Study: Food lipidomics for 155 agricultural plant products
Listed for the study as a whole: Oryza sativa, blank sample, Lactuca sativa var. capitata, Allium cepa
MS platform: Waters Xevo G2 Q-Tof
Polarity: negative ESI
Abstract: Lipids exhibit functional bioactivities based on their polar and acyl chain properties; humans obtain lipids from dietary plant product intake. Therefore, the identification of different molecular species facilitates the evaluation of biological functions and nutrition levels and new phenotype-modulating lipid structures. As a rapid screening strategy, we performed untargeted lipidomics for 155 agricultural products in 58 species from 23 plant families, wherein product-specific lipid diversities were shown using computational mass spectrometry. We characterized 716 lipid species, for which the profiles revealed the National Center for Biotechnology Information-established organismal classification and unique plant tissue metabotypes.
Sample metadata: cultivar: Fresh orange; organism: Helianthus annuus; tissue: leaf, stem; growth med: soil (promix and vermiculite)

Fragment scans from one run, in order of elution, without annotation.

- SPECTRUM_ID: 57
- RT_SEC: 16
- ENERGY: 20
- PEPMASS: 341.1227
ProductMz Relative
110.060 15
132.038 15
136.056 19
148.039 46
163.039 15
164.029 100
164.046 93
179.064 17
180.083 42
217.103 31
257.023 17
271.114 16
287.021 27
310.077 17
$$$$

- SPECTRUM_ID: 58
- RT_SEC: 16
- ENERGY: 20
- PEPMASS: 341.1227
ProductMz Relative
164.048 100
178.992 42
179.066 46
186.032 29
286.006 17
299.162 46
313.991 22
329.043 77
330.030 49
$$$$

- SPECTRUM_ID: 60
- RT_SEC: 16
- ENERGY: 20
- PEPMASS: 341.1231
ProductMz Relative
164.041 100
165.043 6
176.033 9
179.074 44
203.041 9
223.055 10
227.032 10
283.178 7
311.086 11
312.012 8
313.121 12
315.003 18
330.020 6
330.041 13
$$$$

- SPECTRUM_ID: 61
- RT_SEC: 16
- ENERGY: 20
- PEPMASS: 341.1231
ProductMz Relative
123.007 14
133.030 25
137.020 10
164.046 100
186.035 14
187.044 11
214.023 8
215.028 21
271.047 28
287.022 11
314.027 10
315.020 8
329.022 8
330.037 21
$$$$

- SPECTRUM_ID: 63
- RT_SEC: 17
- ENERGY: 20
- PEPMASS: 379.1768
ProductMz Relative
114.984 77
157.106 100
182.101 100
234.114 45
$$$$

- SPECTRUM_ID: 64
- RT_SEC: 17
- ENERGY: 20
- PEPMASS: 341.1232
ProductMz Relative
101.028 22
129.035 36
132.026 25
164.031 56
164.045 77
177.996 26
179.006 20
179.075 58
198.054 25
203.037 35
215.034 57
243.032 40
315.019 100
330.053 35
$$$$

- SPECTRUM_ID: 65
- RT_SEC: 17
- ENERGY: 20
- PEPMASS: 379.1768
ProductMz Relative
149.065 66
180.068 91
220.064 62
238.062 100
$$$$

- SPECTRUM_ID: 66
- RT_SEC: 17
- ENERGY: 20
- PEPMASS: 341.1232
ProductMz Relative
133.020 39
133.030 76
164.043 52
174.029 69
180.076 40
202.021 90
202.036 45
214.029 78
215.040 100
259.020 63
283.105 69
286.003 78
286.023 85
315.023 51
$$$$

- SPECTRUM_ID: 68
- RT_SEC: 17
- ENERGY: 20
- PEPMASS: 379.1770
ProductMz Relative
100.041 56
100.054 39
135.086 56
147.077 54
184.092 33
199.110 100
215.104 38
216.116 48
219.047 31
232.113 46
250.122 49
261.105 69
279.113 87
363.137 30
$$$$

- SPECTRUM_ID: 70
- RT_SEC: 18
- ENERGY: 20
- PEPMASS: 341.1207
ProductMz Relative
124.991 19
133.029 58
161.046 60
163.039 24
164.050 100
175.034 29
178.990 20
184.019 33
212.006 16
215.037 33
314.000 51
315.005 63
330.033 26
330.180 31
$$$$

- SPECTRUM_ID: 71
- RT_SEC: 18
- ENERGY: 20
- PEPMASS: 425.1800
ProductMz Relative
122.036 33
179.074 82
205.128 100
$$$$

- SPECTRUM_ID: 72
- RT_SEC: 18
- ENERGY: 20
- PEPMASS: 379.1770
ProductMz Relative
161.025 25
274.875 100
$$$$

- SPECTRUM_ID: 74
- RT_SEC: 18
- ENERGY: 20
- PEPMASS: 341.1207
ProductMz Relative
117.038 49
129.032 35
133.039 39
163.045 57
164.049 100
179.005 33
182.038 23
186.027 22
202.027 56
215.028 27
230.025 23
286.010 23
315.020 54
328.048 36
$$$$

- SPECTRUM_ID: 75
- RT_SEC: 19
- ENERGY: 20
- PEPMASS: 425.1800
ProductMz Relative
179.072 100
267.014 73
411.724 58
$$$$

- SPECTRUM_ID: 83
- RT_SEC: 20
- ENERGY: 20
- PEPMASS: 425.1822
ProductMz Relative
108.893 83
127.057 92
150.050 85
218.070 67
233.056 100
254.016 62
283.026 52
$$$$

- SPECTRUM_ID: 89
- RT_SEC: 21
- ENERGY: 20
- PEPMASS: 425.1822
ProductMz Relative
117.035 20
164.051 28
300.029 100
$$$$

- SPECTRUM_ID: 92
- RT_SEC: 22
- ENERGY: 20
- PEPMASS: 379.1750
ProductMz Relative
164.036 100
167.986 14
205.133 13
222.012 19
225.163 25
$$$$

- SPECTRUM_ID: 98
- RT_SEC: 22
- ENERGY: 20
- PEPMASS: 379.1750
ProductMz Relative
181.089 100
$$$$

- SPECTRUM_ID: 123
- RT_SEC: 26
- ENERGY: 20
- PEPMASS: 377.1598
ProductMz Relative
228.078 100
$$$$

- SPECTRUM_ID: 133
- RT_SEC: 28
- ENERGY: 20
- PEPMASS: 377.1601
ProductMz Relative
167.862 100
$$$$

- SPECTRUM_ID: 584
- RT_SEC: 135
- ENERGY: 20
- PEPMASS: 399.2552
ProductMz Relative
299.213 4
399.254 100
$$$$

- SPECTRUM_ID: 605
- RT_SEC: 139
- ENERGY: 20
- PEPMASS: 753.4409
ProductMz Relative
132.874 5
145.051 4
153.851 35
211.134 73
212.139 18
233.232 8
253.097 8
277.212 100
278.216 5
279.235 4
430.208 4
447.224 5
707.238 4
707.466 4
$$$$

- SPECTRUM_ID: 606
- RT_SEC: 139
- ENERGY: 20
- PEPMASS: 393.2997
ProductMz Relative
136.926 13
215.867 12
237.221 12
265.249 11
309.282 45
312.245 9
321.313 18
334.295 11
349.281 10
349.320 100
350.306 19
350.329 10
351.335 14
356.072 57
$$$$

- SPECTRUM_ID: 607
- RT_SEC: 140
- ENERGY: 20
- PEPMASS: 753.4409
ProductMz Relative
181.128 5
211.138 100
253.103 5
277.214 14
385.086 6
447.235 8
514.309 8
685.188 5
707.431 16
708.477 5
$$$$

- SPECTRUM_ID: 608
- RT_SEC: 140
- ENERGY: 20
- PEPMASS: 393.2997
ProductMz Relative
253.246 5
263.234 9
302.287 7
305.288 6
306.279 6
309.284 6
309.307 38
310.268 10
316.286 5
334.276 100
349.315 21
351.275 13
351.315 9
393.295 25
$$$$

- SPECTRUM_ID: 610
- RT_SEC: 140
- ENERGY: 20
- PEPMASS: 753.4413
ProductMz Relative
211.113 14
211.133 100
212.130 21
253.088 20
277.225 75
277.307 10
278.214 4
279.226 7
294.294 8
447.243 9
448.216 4
473.168 10
707.437 31
708.464 4
$$$$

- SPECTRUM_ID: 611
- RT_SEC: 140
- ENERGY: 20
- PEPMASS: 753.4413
ProductMz Relative
211.131 100
212.144 8
264.228 6
277.210 72
368.742 7
429.183 9
649.394 23
707.430 6
708.421 25
709.432 7
$$$$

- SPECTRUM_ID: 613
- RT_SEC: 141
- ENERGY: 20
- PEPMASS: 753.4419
ProductMz Relative
152.995 12
161.040 40
169.064 29
183.138 12
211.134 92
212.144 16
253.098 13
277.216 100
278.228 13
279.229 29
429.215 10
447.202 10
707.464 56
708.457 34
$$$$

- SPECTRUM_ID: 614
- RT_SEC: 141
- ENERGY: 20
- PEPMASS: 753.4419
ProductMz Relative
197.821 15
199.134 14
211.133 100
212.145 24
261.958 14
277.219 96
278.220 17
293.177 17
$$$$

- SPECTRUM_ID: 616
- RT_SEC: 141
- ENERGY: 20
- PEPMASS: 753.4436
ProductMz Relative
111.084 15
211.139 97
212.140 15
275.200 5
277.218 52
277.238 8
278.220 100
429.211 7
445.254 5
707.385 5
707.430 13
707.471 11
709.432 5
732.278 5
$$$$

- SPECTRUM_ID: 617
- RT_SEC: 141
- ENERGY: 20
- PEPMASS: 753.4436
ProductMz Relative
166.140 17
211.130 67
212.132 16
253.089 15
277.213 100
278.218 64
707.431 42
708.399 15
$$$$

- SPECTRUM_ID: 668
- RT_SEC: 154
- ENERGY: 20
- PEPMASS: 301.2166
ProductMz Relative
301.207 100
301.254 16
$$$$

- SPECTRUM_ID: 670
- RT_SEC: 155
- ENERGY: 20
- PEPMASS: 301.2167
ProductMz Relative
117.131 8
125.116 4
301.218 100
$$$$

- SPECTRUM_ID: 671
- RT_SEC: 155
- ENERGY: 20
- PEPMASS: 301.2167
ProductMz Relative
301.218 100
$$$$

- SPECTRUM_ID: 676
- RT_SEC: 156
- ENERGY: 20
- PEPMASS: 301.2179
ProductMz Relative
168.453 3
219.239 4
301.220 100
$$$$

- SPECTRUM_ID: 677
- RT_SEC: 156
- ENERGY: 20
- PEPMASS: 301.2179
ProductMz Relative
160.911 11
301.219 100
$$$$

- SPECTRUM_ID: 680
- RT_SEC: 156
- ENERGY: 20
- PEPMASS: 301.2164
ProductMz Relative
109.947 29
184.038 100
$$$$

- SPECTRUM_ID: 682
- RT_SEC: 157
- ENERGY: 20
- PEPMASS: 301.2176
ProductMz Relative
137.006 9
188.677 9
301.217 100
$$$$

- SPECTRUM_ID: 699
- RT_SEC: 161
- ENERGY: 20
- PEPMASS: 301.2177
ProductMz Relative
105.634 5
158.048 4
199.640 7
233.307 5
301.220 100
$$$$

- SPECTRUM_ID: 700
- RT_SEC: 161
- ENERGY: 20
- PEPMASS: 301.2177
ProductMz Relative
301.089 3
301.219 100
$$$$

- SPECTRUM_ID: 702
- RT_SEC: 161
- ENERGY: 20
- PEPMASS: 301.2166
ProductMz Relative
301.138 7
301.215 100
$$$$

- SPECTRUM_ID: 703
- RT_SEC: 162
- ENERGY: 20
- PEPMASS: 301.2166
ProductMz Relative
301.218 100
$$$$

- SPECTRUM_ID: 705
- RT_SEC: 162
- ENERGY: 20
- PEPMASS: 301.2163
ProductMz Relative
201.959 6
216.282 8
301.218 100
$$$$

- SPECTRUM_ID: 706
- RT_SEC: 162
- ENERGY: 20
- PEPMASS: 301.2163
ProductMz Relative
164.996 27
178.910 4
301.218 100
$$$$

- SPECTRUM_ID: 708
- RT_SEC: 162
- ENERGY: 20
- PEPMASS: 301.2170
ProductMz Relative
178.842 91
228.117 100
$$$$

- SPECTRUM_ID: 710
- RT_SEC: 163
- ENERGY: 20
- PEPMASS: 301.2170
ProductMz Relative
164.835 100
$$$$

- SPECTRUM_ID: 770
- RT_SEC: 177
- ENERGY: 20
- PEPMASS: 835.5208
ProductMz Relative
161.162 10
253.090 51
255.095 9
275.201 18
276.207 14
277.209 100
277.229 19
278.219 32
291.188 11
293.200 16
293.217 66
303.029 10
529.291 23
657.336 9
$$$$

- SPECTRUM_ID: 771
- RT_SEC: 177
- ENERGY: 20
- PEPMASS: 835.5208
ProductMz Relative
225.007 13
253.088 38
277.225 70
278.223 23
292.200 12
293.220 100
294.207 42
458.716 11
513.307 16
560.183 14
769.394 11
779.418 22
819.671 16
833.524 20
$$$$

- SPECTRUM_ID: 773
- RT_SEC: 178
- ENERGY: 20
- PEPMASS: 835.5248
ProductMz Relative
253.097 7
276.201 6
277.219 100
293.186 12
293.211 55
294.221 15
319.239 9
513.312 67
720.521 24
774.471 14
787.484 8
789.529 16
790.515 7
835.525 45
$$$$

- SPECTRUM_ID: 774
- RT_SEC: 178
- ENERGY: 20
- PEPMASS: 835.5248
ProductMz Relative
121.106 13
156.008 12
235.080 13
235.097 38
277.223 100
278.223 72
293.214 55
294.219 63
512.308 9
513.301 40
766.348 9
789.515 31
$$$$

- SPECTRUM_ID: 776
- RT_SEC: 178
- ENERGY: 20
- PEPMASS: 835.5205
ProductMz Relative
214.050 11
253.089 15
275.213 9
277.222 77
278.205 9
278.227 16
293.212 100
294.204 28
511.289 16
513.295 35
514.320 11
530.321 11
720.458 9
788.473 20
$$$$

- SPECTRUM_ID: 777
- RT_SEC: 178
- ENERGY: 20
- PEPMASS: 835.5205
ProductMz Relative
125.077 9
179.059 9
235.093 13
253.101 19
277.193 12
277.219 100
278.218 44
293.194 30
293.220 30
294.214 17
382.266 8
513.301 8
529.309 26
579.271 9
$$$$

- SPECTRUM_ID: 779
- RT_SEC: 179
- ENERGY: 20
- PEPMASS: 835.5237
ProductMz Relative
236.085 23
253.095 44
277.216 100
293.213 85
294.220 21
345.237 16
509.150 10
511.290 16
513.308 30
529.306 14
789.480 41
789.528 11
790.554 12
835.521 10
$$$$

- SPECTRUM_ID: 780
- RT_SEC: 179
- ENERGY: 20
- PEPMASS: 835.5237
ProductMz Relative
235.095 30
277.210 91
277.228 62
289.246 40
292.211 10
293.217 100
$$$$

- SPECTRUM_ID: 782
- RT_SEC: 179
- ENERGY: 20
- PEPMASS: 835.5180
ProductMz Relative
161.048 10
253.095 15
277.188 7
277.218 100
278.228 26
291.198 27
293.213 41
385.159 8
510.271 9
513.284 14
513.312 12
515.317 6
730.362 6
734.420 8
$$$$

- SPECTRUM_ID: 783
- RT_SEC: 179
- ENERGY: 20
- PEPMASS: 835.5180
ProductMz Relative
114.076 31
235.089 15
253.091 18
254.086 26
277.212 32
278.227 18
293.209 100
293.231 17
489.004 77
553.113 20
789.522 25
$$$$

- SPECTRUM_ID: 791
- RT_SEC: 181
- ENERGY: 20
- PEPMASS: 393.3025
ProductMz Relative
125.019 59
125.027 100
134.024 21
164.878 22
209.894 17
213.954 45
244.852 54
267.266 22
281.258 19
295.709 24
307.297 17
307.312 17
351.288 18
364.119 22
$$$$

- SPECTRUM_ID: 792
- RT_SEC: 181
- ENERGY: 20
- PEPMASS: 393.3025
ProductMz Relative
125.020 100
125.028 60
274.787 45
307.291 26
335.933 45
351.299 33
352.286 92
352.307 40
393.299 90
$$$$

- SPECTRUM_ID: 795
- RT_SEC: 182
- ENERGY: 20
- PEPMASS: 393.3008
ProductMz Relative
125.023 24
125.053 8
126.026 6
156.889 6
307.306 18
393.304 100
$$$$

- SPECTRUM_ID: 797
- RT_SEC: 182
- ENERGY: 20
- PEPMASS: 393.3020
ProductMz Relative
125.028 100
131.008 24
350.986 17
$$$$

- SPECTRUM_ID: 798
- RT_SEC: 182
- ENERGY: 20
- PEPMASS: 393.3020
ProductMz Relative
125.019 100
125.035 18
127.025 31
307.287 23
309.316 16
351.283 23
393.306 39
$$$$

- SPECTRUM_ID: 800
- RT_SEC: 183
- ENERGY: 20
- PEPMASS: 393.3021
ProductMz Relative
125.019 53
125.034 100
126.023 27
158.176 47
267.265 39
307.311 26
351.287 63
$$$$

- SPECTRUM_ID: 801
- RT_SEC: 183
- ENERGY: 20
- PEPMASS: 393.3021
ProductMz Relative
125.023 84
393.299 100
$$$$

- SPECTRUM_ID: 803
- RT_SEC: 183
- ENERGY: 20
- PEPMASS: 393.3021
ProductMz Relative
125.016 37
125.025 100
183.023 24
307.308 37
307.718 28
331.297 24
349.318 27
368.875 34
393.299 21
$$$$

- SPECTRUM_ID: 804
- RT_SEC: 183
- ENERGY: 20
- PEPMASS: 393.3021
ProductMz Relative
126.030 76
171.484 49
188.533 100
393.299 46
$$$$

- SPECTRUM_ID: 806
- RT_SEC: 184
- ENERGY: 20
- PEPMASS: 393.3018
ProductMz Relative
125.028 25
176.846 69
214.827 28
224.745 41
267.272 37
269.256 28
393.297 100
$$$$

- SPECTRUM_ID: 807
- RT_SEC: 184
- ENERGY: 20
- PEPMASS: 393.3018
ProductMz Relative
125.027 100
125.072 50
180.845 27
386.429 19
$$$$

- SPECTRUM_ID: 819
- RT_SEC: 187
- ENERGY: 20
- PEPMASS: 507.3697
ProductMz Relative
164.049 48
179.062 11
181.078 10
223.066 9
224.054 26
224.068 100
225.070 11
239.093 70
240.093 44
309.282 20
317.107 10
474.362 8
489.367 71
490.377 12
$$$$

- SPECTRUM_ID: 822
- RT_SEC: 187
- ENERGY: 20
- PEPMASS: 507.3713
ProductMz Relative
163.037 5
164.049 35
165.046 18
179.064 5
179.075 11
180.073 18
197.086 28
224.068 100
239.094 50
309.266 15
489.371 58
490.319 5
490.358 11
491.352 5
$$$$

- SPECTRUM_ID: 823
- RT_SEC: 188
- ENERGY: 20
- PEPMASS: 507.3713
ProductMz Relative
164.046 47
164.058 12
179.071 21
224.071 100
225.068 35
237.173 54
239.092 76
239.110 20
241.106 14
474.339 37
475.334 12
489.359 94
490.372 67
507.364 39
$$$$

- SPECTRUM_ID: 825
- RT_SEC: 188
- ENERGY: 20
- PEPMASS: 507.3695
ProductMz Relative
137.030 17
164.046 42
165.048 7
179.072 27
224.072 57
226.069 7
239.089 60
309.269 12
309.295 30
311.302 9
327.283 12
474.334 9
489.357 100
490.368 23
$$$$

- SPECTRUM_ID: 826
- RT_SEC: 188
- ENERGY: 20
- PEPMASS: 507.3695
ProductMz Relative
164.034 49
164.049 45
224.072 100
225.073 28
239.098 56
240.091 7
263.081 9
309.283 9
310.282 17
474.334 11
489.340 29
489.367 31
490.363 16
491.355 7
$$$$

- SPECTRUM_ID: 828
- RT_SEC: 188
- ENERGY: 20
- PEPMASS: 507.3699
ProductMz Relative
137.022 17
164.050 52
179.069 28
224.069 91
224.163 14
225.071 41
239.088 68
309.279 29
316.368 10
327.289 11
474.326 23
489.364 100
490.369 24
491.349 16
$$$$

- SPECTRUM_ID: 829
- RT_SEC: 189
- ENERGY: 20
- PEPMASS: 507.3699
ProductMz Relative
137.027 21
149.054 9
152.045 7
163.038 12
164.044 100
164.059 21
179.073 16
224.068 78
226.071 12
239.086 64
240.082 6
309.276 12
489.362 40
490.367 20
$$$$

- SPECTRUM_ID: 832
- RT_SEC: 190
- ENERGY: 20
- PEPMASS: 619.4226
ProductMz Relative
289.296 100
$$$$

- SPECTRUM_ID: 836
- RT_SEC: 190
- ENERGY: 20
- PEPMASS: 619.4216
ProductMz Relative
322.687 100
$$$$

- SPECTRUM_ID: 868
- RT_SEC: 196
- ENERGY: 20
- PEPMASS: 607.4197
ProductMz Relative
593.212 100
$$$$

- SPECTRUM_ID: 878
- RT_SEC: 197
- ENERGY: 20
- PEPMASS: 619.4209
ProductMz Relative
161.040 100
$$$$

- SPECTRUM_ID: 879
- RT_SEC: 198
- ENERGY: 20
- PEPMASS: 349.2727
ProductMz Relative
178.852 7
265.256 7
305.287 100
306.276 6
306.296 4
307.266 21
307.327 4
308.276 7
349.278 12
$$$$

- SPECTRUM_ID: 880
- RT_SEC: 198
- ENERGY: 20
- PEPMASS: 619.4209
ProductMz Relative
178.842 100
$$$$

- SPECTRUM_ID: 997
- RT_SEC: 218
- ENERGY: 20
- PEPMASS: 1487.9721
ProductMz Relative
741.467 3
743.484 100
744.487 38
1487.957 6
$$$$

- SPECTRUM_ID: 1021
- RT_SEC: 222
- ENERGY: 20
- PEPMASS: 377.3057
ProductMz Relative
333.319 100
334.321 24
335.291 14
$$$$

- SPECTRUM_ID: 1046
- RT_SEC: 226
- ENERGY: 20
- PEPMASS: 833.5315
ProductMz Relative
152.995 8
223.003 5
241.008 23
255.227 33
277.214 100
278.218 14
279.227 29
280.233 4
297.031 9
391.195 9
391.222 19
553.272 14
554.287 7
578.293 3
$$$$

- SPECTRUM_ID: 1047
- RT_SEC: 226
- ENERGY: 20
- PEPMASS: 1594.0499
ProductMz Relative
277.201 17
277.214 44
278.215 5
513.330 8
514.308 4
734.727 3
773.483 4
773.522 8
774.532 5
819.528 100
820.527 45
1548.010 3
$$$$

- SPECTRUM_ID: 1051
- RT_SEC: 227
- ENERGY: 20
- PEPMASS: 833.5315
ProductMz Relative
223.004 4
241.018 6
255.233 10
256.233 4
277.215 100
278.218 15
279.229 13
280.238 5
391.233 7
833.521 59
$$$$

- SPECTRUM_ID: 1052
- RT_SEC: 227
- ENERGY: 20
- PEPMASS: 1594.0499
ProductMz Relative
277.215 15
278.217 5
514.284 3
514.327 3
773.505 22
819.524 100
820.524 39
$$$$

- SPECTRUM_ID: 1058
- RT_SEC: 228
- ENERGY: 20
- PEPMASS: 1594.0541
ProductMz Relative
235.074 5
277.213 53
277.245 5
278.564 13
417.490 24
479.033 7
513.316 9
773.524 29
774.559 4
819.526 100
820.552 36
1275.512 4
1280.916 11
1445.894 8
$$$$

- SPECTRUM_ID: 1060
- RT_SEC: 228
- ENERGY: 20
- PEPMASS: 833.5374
ProductMz Relative
123.047 5
131.033 4
223.008 3
241.011 6
253.098 3
255.231 30
255.249 7
277.214 100
277.242 6
279.226 16
280.237 6
553.255 9
554.271 4
595.268 6
$$$$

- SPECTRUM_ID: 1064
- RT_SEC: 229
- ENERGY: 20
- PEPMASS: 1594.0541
ProductMz Relative
277.199 34
277.220 100
495.939 12
773.528 61
774.528 10
819.487 11
819.548 23
820.511 95
820.569 17
1548.052 13
$$$$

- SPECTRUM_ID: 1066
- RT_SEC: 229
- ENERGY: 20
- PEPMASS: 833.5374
ProductMz Relative
241.019 8
253.093 8
255.195 9
255.237 100
256.243 13
277.213 67
277.955 11
278.228 28
279.221 41
279.235 53
391.217 19
553.281 10
571.293 27
$$$$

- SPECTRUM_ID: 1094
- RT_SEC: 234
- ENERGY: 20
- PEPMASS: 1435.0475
ProductMz Relative
483.275 13
484.273 3
719.486 100
720.485 26
721.487 4
1435.047 10
$$$$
